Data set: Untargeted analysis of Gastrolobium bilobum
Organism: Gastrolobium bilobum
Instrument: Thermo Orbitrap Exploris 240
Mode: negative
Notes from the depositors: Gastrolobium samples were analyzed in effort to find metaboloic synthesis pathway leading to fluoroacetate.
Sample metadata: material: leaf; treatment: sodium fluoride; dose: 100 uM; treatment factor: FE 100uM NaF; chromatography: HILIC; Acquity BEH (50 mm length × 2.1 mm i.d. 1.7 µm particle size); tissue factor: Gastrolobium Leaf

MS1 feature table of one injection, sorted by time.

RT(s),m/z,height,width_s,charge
127,356.0261,1.1e5,1,-
127,76.0314,1.1e5,1,-
127,312.0127,1.1e5,1,-
127,315.0232,7.7e4,1,-
127,408.8810,5.8e4,1,-
127,243.0346,5.1e5,2,-
127,129.0193,3.5e5,2,-
127,236.0774,3.4e5,1,-
127,311.0223,3.0e5,1,-
127,429.1251,2.7e5,1,-
127,305.0818,2.2e5,1,-
127,261.0809,1.4e5,1,-
127,68.0016,1.3e5,2,-
127,391.8712,1.3e5,2,-
127,254.0154,1.1e5,4,-
127,327.0935,8.8e4,2,-
127,302.0717,8.4e4,1,-
127,115.0037,8.3e4,2,-
127,228.9866,8.0e4,1,-
127,112.9831,7.8e4,1,-
127,388.8760,6.1e4,1,-
127,85.0296,5.6e4,1,-
127,206.9701,5.3e4,1,-
127,331.9842,3.7e5,1,1
127,357.1041,2.8e5,1,-
127,413.1162,2.5e5,1,-
127,173.0092,2.3e5,2,-
127,249.9422,1.9e5,4,-
127,341.1088,1.8e5,1,-
127,158.0207,1.8e5,1,-
127,267.9529,1.6e5,1,-
127,193.0352,1.5e5,1,-
127,227.0546,1.4e5,3,-
127,441.0714,1.3e5,1,-
127,141.9365,9.6e4,2,-
127,163.0248,9.5e4,2,-
127,189.0405,8.7e4,3,-
127,135.0206,6.8e4,2,-
127,288.9545,6.3e4,1,-
128,301.9485,4.8e5,1,-
